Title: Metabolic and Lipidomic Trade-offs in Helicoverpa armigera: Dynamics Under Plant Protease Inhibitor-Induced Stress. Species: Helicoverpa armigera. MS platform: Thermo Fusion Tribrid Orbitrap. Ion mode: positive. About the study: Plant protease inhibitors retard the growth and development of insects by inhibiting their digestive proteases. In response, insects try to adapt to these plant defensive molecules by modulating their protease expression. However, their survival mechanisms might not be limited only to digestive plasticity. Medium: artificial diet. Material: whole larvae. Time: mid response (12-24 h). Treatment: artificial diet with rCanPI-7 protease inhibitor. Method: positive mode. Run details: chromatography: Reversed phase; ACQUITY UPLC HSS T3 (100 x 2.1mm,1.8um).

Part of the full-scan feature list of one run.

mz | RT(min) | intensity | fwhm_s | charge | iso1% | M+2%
335.183 | 3.04 | 7.2e4 | 20 | - | - | -
458.345 | 3.04 | 7.0e4 | 22 | - | - | -
500.297 | 3.07 | 1.3e6 | 16 | 1 | 34 | 5
521.227 | 3.10 | 6.8e5 | 14 | 1 | 37 | 8
505.253 | 3.10 | 6.1e5 | 16 | 1 | 34 | -
402.355 | 3.10 | 1.7e5 | 11 | 1 | 24 | -
1002.600 | 3.10 | 1.1e5 | 20 | - | - | -
399.356 | 3.10 | 1.0e5 | 11 | - | - | -
288.920 | 3.10 | 8.1e4 | 25 | - | - | -
576.277 | 3.10 | 7.7e4 | 15 | - | - | -
902.616 | 3.10 | 7.7e4 | 9 | - | - | -
372.345 | 3.10 | 7.6e4 | 11 | - | - | -
796.480 | 3.10 | 7.5e4 | 14 | 1 | 49 | -
356.337 | 3.10 | 7.5e4 | 7 | - | - | -
680.948 | 3.10 | 6.7e4 | 11 | - | - | -
638.377 | 3.10 | 6.6e4 | 14 | - | - | -
414.319 | 3.10 | 6.6e4 | 14 | - | - | -
924.598 | 3.10 | 6.3e4 | 7 | 1 | 58 | -
370.293 | 3.10 | 6.1e4 | 13 | - | - | -
528.329 | 3.13 | 7.2e5 | 13 | 1 | 33 | -
527.309 | 3.13 | 1.6e5 | 13 | 1 | 27 | -
852.532 | 3.13 | 8.5e4 | 25 | 1 | 58 | -
351.248 | 3.13 | 8.1e4 | 9 | - | - | -
429.267 | 3.16 | 2.3e5 | 15 | - | - | -
576.350 | 3.16 | 2.1e5 | 11 | 1 | 30 | -
399.269 | 3.16 | 1.8e5 | 9 | - | - | -
401.227 | 3.16 | 1.3e5 | 7 | - | - | -
560.355 | 3.16 | 9.8e4 | 13 | - | - | -
497.254 | 3.16 | 8.1e4 | 7 | - | - | -
565.310 | 3.16 | 6.9e4 | 7 | - | - | -
658.506 | 3.16 | 6.6e4 | 31 | - | - | -
407.285 | 3.19 | 1.2e6 | 15 | 1 | 25 | -
523.242 | 3.19 | 8.2e5 | 9 | 1 | 34 | -
342.371 | 3.22 | 5.3e5 | 11 | 1 | 27 | -
592.394 | 3.22 | 4.0e5 | 13 | 2 | 44 | -
831.553 | 3.22 | 1.8e5 | 35 | - | - | -
846.544 | 3.22 | 1.7e5 | 27 | 1 | 66 | -
844.529 | 3.22 | 1.1e5 | 26 | - | - | -
612.321 | 3.25 | 1.2e6 | 17 | 1 | 37 | -
570.381 | 3.25 | 7.1e5 | 13 | 2 | 77 | -
1133.667 | 3.25 | 6.0e5 | 7 | 1 | 40 | -
839.000 | 3.25 | 4.8e5 | 7 | 2 | 61 | -
1063.664 | 3.25 | 4.7e5 | 7 | 1 | 43 | -
840.568 | 3.25 | 4.5e5 | 11 | - | - | -
999.635 | 3.25 | 3.8e5 | 9 | 1 | 49 | -
1100.174 | 3.25 | 2.7e5 | 9 | - | - | -
680.308 | 3.25 | 2.5e5 | 9 | - | - | -
621.330 | 3.25 | 2.4e5 | 14 | - | - | -
522.416 | 3.25 | 1.9e5 | 11 | - | - | -
614.407 | 3.25 | 1.8e5 | 15 | - | - | -
202.076 | 3.25 | 1.8e5 | 5 | - | - | -
606.305 | 3.25 | 1.8e5 | 17 | - | - | -
476.272 | 3.25 | 1.7e5 | 5 | - | - | -
708.428 | 3.25 | 1.5e5 | 20 | - | - | -
752.454 | 3.25 | 1.5e5 | 13 | - | - | -
1096.663 | 3.25 | 1.4e5 | 9 | - | - | -
826.517 | 3.25 | 1.3e5 | 11 | - | - | -
522.323 | 3.28 | 1.4e6 | 15 | 1 | 29 | -
556.438 | 3.28 | 1.3e6 | 16 | 1 | 39 | -
1039.663 | 3.28 | 1.2e6 | 13 | 1 | 75 | -
1066.181 | 3.28 | 7.4e5 | 9 | - | - | -
548.871 | 3.28 | 5.5e5 | 22 | - | - | -
518.830 | 3.28 | 4.2e5 | 15 | - | - | -
1052.671 | 3.28 | 3.7e5 | 9 | 2 | 99 | -
928.630 | 3.28 | 3.5e5 | 13 | 1 | 59 | -
791.998 | 3.28 | 3.4e5 | 17 | 2 | 114 | -
828.534 | 3.28 | 3.2e5 | 31 | 1 | 60 | -
1081.652 | 3.28 | 3.0e5 | 11 | - | - | -
877.695 | 3.28 | 2.4e5 | 13 | 1 | 39 | -
664.402 | 3.28 | 2.0e5 | 18 | - | - | -
536.387 | 3.28 | 1.8e5 | 15 | 2 | 75 | -
544.835 | 3.28 | 1.5e5 | 15 | - | - | -
1005.619 | 3.28 | 1.3e5 | 7 | - | - | -
445.285 | 3.28 | 7.1e4 | 20 | - | - | -
523.331 | 3.31 | 8.7e5 | 15 | - | - | -
975.635 | 3.31 | 7.2e5 | 15 | 1 | 50 | 17
1055.646 | 3.31 | 4.9e5 | 15 | 2 | 96 | -
1054.684 | 3.31 | 4.9e5 | 7 | 2 | 91 | -
525.911 | 3.31 | 4.4e5 | 11 | - | - | -
344.314 | 3.31 | 3.7e5 | 17 | - | - | -
496.358 | 3.31 | 3.0e5 | 13 | - | - | -
690.453 | 3.31 | 2.8e5 | 15 | - | - | -
667.510 | 3.31 | 2.4e5 | 17 | - | - | -
783.983 | 3.31 | 2.2e5 | 7 | - | - | -
1042.640 | 3.31 | 2.1e5 | 11 | 2 | 86 | -
1053.140 | 3.31 | 2.1e5 | 9 | - | - | -
1031.648 | 3.31 | 1.7e5 | 7 | 2 | 110 | -
549.370 | 3.31 | 1.7e5 | 15 | - | - | -
1011.126 | 3.31 | 1.6e5 | 5 | - | - | -
1021.615 | 3.31 | 1.6e5 | 17 | 1 | 94 | -
541.325 | 3.31 | 1.6e5 | 13 | - | - | -
476.273 | 3.31 | 8.7e4 | 11 | - | - | -
474.399 | 3.31 | 8.6e4 | 49 | - | - | -
437.264 | 3.31 | 6.7e4 | 27 | - | - | -
353.350 | 3.34 | 3.5e5 | 15 | 1 | 25 | -
328.319 | 3.34 | 3.4e5 | 18 | - | - | -
480.326 | 3.34 | 3.1e5 | 9 | - | - | -
1046.116 | 3.34 | 2.4e5 | 9 | 2 | 152 | -
1035.123 | 3.34 | 2.0e5 | 9 | - | - | -
419.253 | 3.34 | 9.3e4 | 26 | - | - | -
1033.662 | 3.34 | 8.0e4 | 7 | - | - | -
782.565 | 3.34 | 7.8e4 | 9 | - | - | -
526.354 | 3.37 | 1.4e6 | 17 | 2 | 56 | -
959.604 | 3.37 | 1.1e6 | 13 | 1 | 47 | 18
512.412 | 3.37 | 8.2e5 | 24 | - | - | -
1045.615 | 3.37 | 6.4e5 | 15 | 1 | 56 | -
1044.654 | 3.37 | 4.1e5 | 11 | 2 | 181 | -
503.290 | 3.37 | 3.7e5 | 15 | - | - | -
997.617 | 3.37 | 2.6e5 | 15 | - | - | -
1024.135 | 3.37 | 2.5e5 | 11 | - | - | -
981.587 | 3.37 | 2.4e5 | 9 | 1 | 54 | -
794.974 | 3.37 | 2.3e5 | 11 | 2 | 99 | -
522.296 | 3.37 | 2.0e5 | 11 | - | - | -
313.327 | 3.37 | 1.1e5 | 7 | - | - | -
1034.677 | 3.40 | 3.5e5 | 18 | - | - | -
293.245 | 3.40 | 2.2e5 | 11 | - | - | -
528.370 | 3.40 | 2.0e5 | 8 | - | - | -
358.329 | 3.40 | 1.3e5 | 9 | - | - | -
398.230 | 3.40 | 1.1e5 | 9 | - | - | -
990.651 | 3.43 | 8.0e5 | 16 | 1 | 59 | 18
1047.648 | 3.43 | 6.5e5 | 9 | - | - | -
514.373 | 3.43 | 2.7e5 | 11 | - | - | -
346.329 | 3.43 | 2.1e5 | 15 | - | - | -
844.599 | 3.43 | 1.2e5 | 9 | - | - | -
1002.600 | 3.46 | 5.2e5 | 6 | 1 | 61 | -
1044.587 | 3.46 | 2.9e5 | 8 | - | - | -
510.352 | 3.49 | 1.1e6 | 13 | - | - | -
492.360 | 3.49 | 9.3e5 | 11 | - | - | -
277.214 | 3.49 | 6.6e5 | 16 | - | - | -
444.366 | 3.49 | 6.4e5 | 7 | - | - | -
470.348 | 3.49 | 6.2e5 | 9 | - | - | -
433.301 | 3.49 | 6.1e5 | 7 | - | - | -
460.316 | 3.49 | 6.0e5 | 9 | 2 | 37 | -
468.386 | 3.52 | 8.1e5 | 15 | - | - | -
448.335 | 3.52 | 6.5e5 | 23 | 2 | 59 | -
1010.528 | 3.52 | 6.3e5 | 52 | - | - | -
917.581 | 3.52 | 6.2e5 | 14 | 1 | 88 | -
600.349 | 3.52 | 5.9e5 | 39 | - | - | -
484.346 | 3.52 | 5.9e5 | 7 | - | - | -
202.076 | 3.52 | 5.6e5 | 12 | - | - | -
506.357 | 3.52 | 4.9e5 | 9 | - | - | -
573.386 | 3.52 | 4.9e5 | 5 | - | - | -
895.599 | 3.55 | 1.2e6 | 12 | 1 | 50 | -
503.337 | 3.55 | 1.1e6 | 7 | - | - | -
489.299 | 3.55 | 8.4e5 | 34 | - | - | -
334.171 | 3.55 | 8.2e5 | 29 | - | - | -
878.636 | 3.55 | 8.1e5 | 19 | 1 | 59 | -
485.331 | 3.55 | 5.6e5 | 36 | - | - | -
922.662 | 3.55 | 4.7e5 | 14 | - | - | -
285.183 | 3.55 | 4.1e5 | 20 | - | - | -
424.361 | 3.55 | 4.1e5 | 11 | - | - | -
485.254 | 3.58 | 1.4e6 | 22 | 1 | 28 | -
565.331 | 3.58 | 1.1e6 | 34 | - | - | -
502.278 | 3.58 | 1.0e6 | 14 | - | - | -
485.245 | 3.58 | 8.1e5 | 10 | - | - | -
502.354 | 3.58 | 7.2e5 | 27 | - | - | -
502.271 | 3.58 | 6.9e5 | 20 | - | - | -
321.204 | 3.58 | 3.8e5 | 24 | - | - | -
503.292 | 3.61 | 1.4e6 | 12 | - | - | -
986.670 | 3.61 | 1.3e6 | 17 | 1 | 63 | -
485.247 | 3.61 | 7.1e5 | 17 | - | - | -
904.606 | 3.61 | 4.3e5 | 18 | - | - | -
301.178 | 3.61 | 3.9e5 | 24 | - | - | -
502.373 | 3.61 | 3.7e5 | 14 | - | - | -
473.396 | 3.61 | 3.4e5 | 14 | - | - | -
462.295 | 3.61 | 3.3e5 | 22 | - | - | -
303.193 | 3.64 | 8.5e5 | 22 | - | - | -
906.630 | 3.64 | 5.6e5 | 12 | - | - | -
498.992 | 3.64 | 4.9e5 | 20 | - | - | -
246.646 | 3.67 | 1.2e6 | 15 | 2 | 22 | -
246.897 | 3.67 | 8.3e5 | 19 | - | - | -
246.650 | 3.67 | 6.5e5 | 17 | 2 | 33 | -
995.846 | 3.67 | 5.2e5 | 10 | - | - | -
505.668 | 3.67 | 5.0e5 | 29 | - | - | -
246.901 | 3.67 | 4.6e5 | 20 | - | - | -
395.219 | 3.67 | 3.9e5 | 26 | - | - | -
486.273 | 3.69 | 1.3e6 | 25 | - | - | -
548.368 | 3.69 | 1.0e6 | 17 | - | - | -
862.605 | 3.69 | 9.0e5 | 13 | 1 | 44 | -
502.279 | 3.69 | 8.1e5 | 25 | - | - | -
615.365 | 3.69 | 7.8e5 | 14 | - | - | -
1032.647 | 3.69 | 5.3e5 | 10 | - | - | -
336.187 | 3.69 | 4.6e5 | 27 | - | - | -
558.375 | 3.72 | 6.9e5 | 51 | - | - | -
485.373 | 3.72 | 2.5e5 | 15 | - | - | -
365.193 | 3.72 | 2.1e5 | 20 | - | - | -
502.348 | 3.75 | 1.1e6 | 24 | - | - | -
616.381 | 3.75 | 4.7e5 | 22 | - | - | -
726.496 | 3.78 | 1.1e6 | 17 | 1 | 48 | -
488.472 | 3.78 | 6.2e5 | 36 | - | - | -
482.133 | 3.78 | 6.1e5 | 27 | - | - | -
1059.536 | 3.78 | 4.8e5 | 22 | - | - | -
774.553 | 3.81 | 1.4e6 | 17 | 1 | 55 | -
818.579 | 3.81 | 1.1e6 | 19 | 1 | 48 | -
281.188 | 3.81 | 5.7e5 | 26 | - | - | -
485.340 | 3.81 | 5.0e5 | 22 | - | - | -
994.632 | 3.81 | 4.5e5 | 19 | - | - | -
353.184 | 3.81 | 4.4e5 | 19 | - | - | -
324.287 | 3.84 | 4.3e5 | 9 | - | - | -
424.361 | 3.84 | 2.8e5 | 14 | - | - | -
578.343 | 3.84 | 2.6e5 | 17 | - | - | -
682.469 | 3.86 | 5.9e5 | 14 | 1 | 35 | -
363.308 | 3.86 | 3.0e5 | 14 | - | - | -
426.322 | 3.86 | 1.8e5 | 10 | - | - | -
315.157 | 3.86 | 1.7e5 | 17 | - | - | -
544.344 | 3.92 | 2.5e5 | 17 | - | - | -
573.358 | 3.92 | 2.1e5 | 44 | - | - | -
638.444 | 3.92 | 1.9e5 | 17 | - | - | -
730.527 | 3.95 | 1.1e6 | 15 | 1 | 46 | -
686.501 | 3.95 | 8.2e5 | 14 | 1 | 40 | -
485.253 | 3.95 | 7.6e5 | 10 | - | - | -
1014.607 | 3.95 | 6.5e5 | 59 | - | - | -
964.614 | 3.95 | 4.6e5 | 9 | 1 | 85 | -
319.282 | 3.95 | 3.2e5 | 39 | - | - | -
995.636 | 3.95 | 2.5e5 | 14 | - | - | -
1060.539 | 3.98 | 2.6e5 | 17 | - | - | -
613.381 | 3.98 | 2.4e5 | 24 | - | - | -
502.256 | 3.98 | 1.9e5 | 12 | - | - | -
502.273 | 4.01 | 3.4e5 | 14 | - | - | -
1013.604 | 4.03 | 1.0e6 | 38 | - | - | -
543.339 | 4.03 | 6.3e5 | 56 | - | - | -
641.395 | 4.03 | 4.5e5 | 51 | - | - | -
1015.610 | 4.03 | 3.0e5 | 17 | - | - | -
527.347 | 4.03 | 2.8e5 | 14 | - | - | -
542.345 | 4.03 | 2.8e5 | 19 | - | - | -
502.364 | 4.03 | 2.6e5 | 16 | - | - | -
485.254 | 4.06 | 8.3e5 | 10 | - | - | -
642.475 | 4.06 | 5.0e5 | 12 | - | - | -
526.407 | 4.06 | 3.2e5 | 12 | - | - | -
575.256 | 4.09 | 5.5e5 | 28 | 1 | 41 | -
991.607 | 4.09 | 2.0e5 | 10 | - | - | -
569.238 | 4.09 | 1.8e5 | 16 | - | - | -
533.353 | 4.12 | 4.9e5 | 52 | - | - | -
414.355 | 4.12 | 3.8e5 | 19 | - | - | -
336.324 | 4.12 | 2.1e5 | 15 | - | - | -
606.361 | 4.12 | 1.6e5 | 19 | - | - | -
598.449 | 4.15 | 3.9e5 | 12 | - | - | -
642.398 | 4.15 | 1.2e5 | 37 | - | - | -
604.381 | 4.15 | 1.1e5 | 25 | - | - | -
365.193 | 4.15 | 9.8e4 | 19 | - | - | -
518.336 | 4.18 | 2.9e5 | 30 | - | - | -
565.227 | 4.18 | 1.4e5 | 24 | - | - | -
486.318 | 4.21 | 2.4e5 | 9 | - | - | -
989.534 | 4.21 | 2.1e5 | 10 | - | - | -
536.368 | 4.21 | 1.6e5 | 12 | - | - | -
573.386 | 4.23 | 4.5e5 | 45 | 1 | 45 | -
554.422 | 4.23 | 2.3e5 | 14 | - | - | -
543.395 | 4.23 | 1.6e5 | 11 | - | - | -
984.577 | 4.23 | 1.2e5 | 12 | - | - | -
467.297 | 4.23 | 9.0e4 | 32 | - | - | -
269.209 | 4.26 | 6.9e4 | 34 | - | - | -
530.332 | 4.29 | 1.2e6 | 14 | 1 | 28 | -
544.324 | 4.29 | 6.3e5 | 16 | 1 | 32 | -
352.319 | 4.29 | 5.0e5 | 19 | 1 | 39 | -
510.278 | 4.29 | 3.3e5 | 25 | - | - | -
507.246 | 4.29 | 2.9e5 | 28 | - | - | -
560.355 | 4.29 | 2.2e5 | 19 | - | - | -
521.381 | 4.29 | 1.7e5 | 14 | - | - | -
507.240 | 4.29 | 9.0e4 | 25 | - | - | -
972.642 | 4.29 | 8.2e4 | 7 | - | - | -
572.355 | 4.32 | 5.0e5 | 50 | - | - | -
527.296 | 4.32 | 2.0e5 | 21 | - | - | -
510.398 | 4.32 | 1.8e5 | 16 | - | - | -
464.311 | 4.32 | 8.8e4 | 27 | - | - | -
482.403 | 4.35 | 9.9e5 | 19 | 1 | 31 | 10
507.291 | 4.35 | 2.3e5 | 21 | - | - | -
1000.609 | 4.35 | 2.2e5 | 16 | 1 | 65 | -
263.235 | 4.35 | 1.7e5 | 30 | - | - | -
337.272 | 4.35 | 1.7e5 | 30 | - | - | -
439.234 | 4.35 | 1.5e5 | 16 | - | - | -
482.134 | 4.35 | 1.4e5 | 11 | - | - | -
805.028 | 4.35 | 1.0e5 | 23 | - | - | -
615.917 | 4.35 | 8.5e4 | 27 | - | - | -
588.349 | 4.35 | 7.8e4 | 12 | - | - | -
499.303 | 4.38 | 9.9e5 | 30 | 1 | 32 | -
640.392 | 4.38 | 8.2e5 | 54 | - | - | -
782.514 | 4.38 | 2.2e5 | 11 | 2 | 90 | -
466.371 | 4.38 | 2.2e5 | 16 | 1 | 36 | -
374.301 | 4.38 | 1.2e5 | 21 | - | - | -
980.703 | 4.38 | 9.1e4 | 21 | - | - | -
732.543 | 4.38 | 7.6e4 | 70 | - | - | -
517.332 | 4.41 | 1.2e6 | 51 | - | - | -
842.646 | 4.41 | 8.7e5 | 12 | 1 | 55 | 20
544.360 | 4.41 | 7.0e5 | 46 | 1 | 39 | -
477.356 | 4.41 | 5.2e5 | 19 | 2 | 51 | -
864.628 | 4.41 | 3.5e5 | 14 | 1 | 69 | -
521.284 | 4.41 | 3.2e5 | 18 | 1 | 36 | -
499.370 | 4.41 | 3.0e5 | 21 | 2 | 58 | -
761.003 | 4.41 | 1.9e5 | 16 | 2 | 49 | -
739.491 | 4.41 | 1.2e5 | 21 | - | - | -
637.428 | 4.41 | 1.1e5 | 25 | 2 | 69 | -
351.214 | 4.41 | 7.6e4 | 7 | - | - | -
448.335 | 4.41 | 6.3e4 | 27 | - | - | -
525.250 | 4.44 | 4.5e5 | 37 | - | - | -
936.678 | 4.44 | 1.9e5 | 20 | 1 | 51 | -
408.290 | 4.44 | 1.6e5 | 16 | - | - | -
659.441 | 4.44 | 1.0e5 | 19 | 2 | 61 | -
528.292 | 4.44 | 8.6e4 | 11 | - | - | -
593.903 | 4.44 | 8.5e4 | 18 | - | - | -
358.384 | 4.44 | 6.3e4 | 12 | - | - | -
438.376 | 4.47 | 7.7e5 | 14 | 1 | 24 | 6
892.652 | 4.47 | 4.7e5 | 16 | 1 | 59 | 15
892.570 | 4.47 | 2.1e5 | 12 | 1 | 66 | -
422.345 | 4.47 | 1.1e5 | 14 | - | - | -
443.332 | 4.47 | 9.1e4 | 12 | - | - | -
405.319 | 4.47 | 8.2e4 | 12 | - | - | -
358.376 | 4.47 | 8.2e4 | 11 | - | - | -
466.327 | 4.47 | 6.7e4 | 9 | - | - | -
326.707 | 4.47 | 6.4e4 | 20 | - | - | -
455.342 | 4.50 | 6.6e5 | 16 | 2 | 50 | -
738.488 | 4.50 | 2.7e5 | 18 | 2 | 74 | -
760.500 | 4.50 | 2.0e5 | 16 | - | - | -
623.345 | 4.50 | 1.6e5 | 18 | - | - | -
1065.585 | 4.50 | 1.3e5 | 16 | 1 | 70 | -
615.415 | 4.50 | 1.1e5 | 18 | - | - | -
498.413 | 4.50 | 9.2e4 | 12 | - | - | -
421.350 | 4.50 | 7.8e4 | 12 | - | - | -
606.361 | 4.50 | 7.0e4 | 13 | - | - | -
492.881 | 4.50 | 6.1e4 | 16 | - | - | -
348.720 | 4.50 | 6.0e4 | 18 | - | - | -
861.544 | 4.53 | 8.0e5 | 23 | 1 | 59 | 17
433.329 | 4.53 | 3.2e5 | 20 | 2 | 49 | -
377.324 | 4.53 | 2.0e5 | 20 | 1 | 21 | -
884.589 | 4.53 | 8.0e4 | 7 | - | - | -
575.208 | 4.53 | 6.2e4 | 13 | - | - | -
394.350 | 4.56 | 2.3e5 | 16 | 1 | 25 | -
549.376 | 4.56 | 6.8e4 | 27 | 2 | 80 | -
537.257 | 4.56 | 6.6e4 | 16 | - | - | -
848.626 | 4.59 | 1.0e6 | 20 | 1 | 48 | 13
377.264 | 4.59 | 9.4e5 | 18 | 1 | 20 | 4
716.475 | 4.59 | 3.0e5 | 22 | 2 | 85 | -
355.282 | 4.59 | 2.2e5 | 30 | - | - | -
393.238 | 4.59 | 1.7e5 | 22 | 1 | 37 | -
746.480 | 4.62 | 6.2e5 | 14 | 1 | 51 | -
571.389 | 4.62 | 9.8e4 | 22 | 1 | 42 | -
372.308 | 4.62 | 9.3e4 | 18 | - | - | -
445.251 | 4.62 | 8.8e4 | 14 | - | - | -
751.435 | 4.65 | 5.2e5 | 13 | 1 | 43 | 12
694.462 | 4.65 | 3.7e5 | 22 | 2 | 72 | -
767.409 | 4.65 | 1.1e5 | 14 | 1 | 39 | -
279.230 | 4.68 | 7.2e5 | 18 | 1 | 21 | -
293.246 | 4.68 | 4.4e5 | 15 | 1 | 22 | -
581.305 | 4.68 | 3.1e5 | 14 | 1 | 30 | -
333.238 | 4.68 | 2.3e5 | 18 | 1 | 24 | -
505.252 | 4.68 | 1.4e5 | 18 | 1 | 44 | -
481.363 | 4.68 | 1.2e5 | 11 | 1 | 43 | -
427.301 | 4.68 | 1.1e5 | 11 | - | - | -
717.478 | 4.68 | 1.1e5 | 23 | - | - | -
328.355 | 4.68 | 9.2e4 | 16 | - | - | -
261.220 | 4.68 | 7.5e4 | 18 | - | - | -
559.323 | 4.68 | 7.2e4 | 25 | - | - | -
300.288 | 4.71 | 3.8e5 | 15 | 1 | 22 | -
672.449 | 4.71 | 3.8e5 | 20 | 2 | 77 | -
356.314 | 4.71 | 1.0e5 | 22 | 1 | 23 | -
423.360 | 4.71 | 6.5e4 | 14 | - | - | -
806.550 | 4.71 | 6.4e4 | 5 | - | - | -
314.340 | 4.74 | 7.6e5 | 16 | 1 | 20 | -
655.417 | 4.74 | 1.5e5 | 15 | 1 | 57 | -
798.620 | 4.74 | 1.3e5 | 11 | 1 | 45 | -
677.399 | 4.74 | 1.3e5 | 15 | 1 | 51 | -
846.544 | 4.74 | 8.0e4 | 42 | - | - | -
530.329 | 4.77 | 3.6e5 | 11 | - | - | -
821.513 | 4.77 | 1.9e5 | 11 | 1 | 53 | 21
355.366 | 4.77 | 1.3e5 | 18 | 1 | 26 | -
353.207 | 4.80 | 5.7e5 | 11 | 1 | 18 | 7
332.277 | 4.80 | 4.1e5 | 15 | 1 | 25 | -
241.178 | 4.80 | 3.6e5 | 13 | 1 | 15 | -
301.235 | 4.80 | 3.6e5 | 16 | 1 | 17 | -
650.436 | 4.80 | 3.5e5 | 22 | 2 | 66 | -
811.527 | 4.80 | 1.9e5 | 33 | - | - | -
359.288 | 4.80 | 1.1e5 | 11 | - | - | -
644.491 | 4.80 | 1.1e5 | 116 | - | - | -
346.293 | 4.80 | 1.1e5 | 9 | - | - | -
651.477 | 4.80 | 1.0e5 | 9 | 1 | 62 | -
1008.648 | 4.80 | 7.3e4 | 13 | 1 | 52 | -
594.360 | 4.80 | 6.8e4 | 16 | - | - | -
315.261 | 4.83 | 8.1e4 | 11 | - | - | -
287.220 | 4.83 | 7.3e4 | 144 | - | - | -
628.423 | 4.86 | 3.2e5 | 20 | 2 | 71 | -
1163.694 | 4.86 | 2.8e5 | 11 | 1 | 72 | 34
606.410 | 4.89 | 3.6e5 | 18 | 2 | 67 | -
973.528 | 4.89 | 2.5e5 | 7 | 1 | 52 | -
430.386 | 4.89 | 1.3e5 | 17 | - | - | -
968.572 | 4.89 | 1.2e5 | 9 | 1 | 57 | -
586.370 | 4.89 | 9.4e4 | 15 | - | - | -
558.339 | 4.92 | 5.9e5 | 17 | 1 | 39 | -
681.339 | 4.92 | 3.3e5 | 11 | 1 | 33 | -
541.313 | 4.92 | 2.0e5 | 31 | - | - | -
675.258 | 4.92 | 1.7e5 | 11 | 1 | 40 | -
668.343 | 4.92 | 8.7e4 | 11 | - | - | -
1138.608 | 4.92 | 8.1e4 | 13 | 1 | 84 | -
577.364 | 4.92 | 6.6e4 | 71 | - | - | -
1143.564 | 4.92 | 6.3e4 | 7 | 1 | 74 | -
702.490 | 4.95 | 1.4e6 | 13 | 1 | 42 | 12
701.470 | 4.95 | 6.4e5 | 15 | 1 | 42 | 12
584.397 | 4.95 | 4.0e5 | 18 | 2 | 74 | -
834.521 | 4.95 | 2.5e5 | 20 | 1 | 46 | -
688.474 | 4.95 | 1.1e5 | 17 | 1 | 45 | -
628.496 | 4.98 | 1.3e6 | 20 | 1 | 34 | 8
747.401 | 4.98 | 1.0e6 | 11 | 1 | 45 | 12
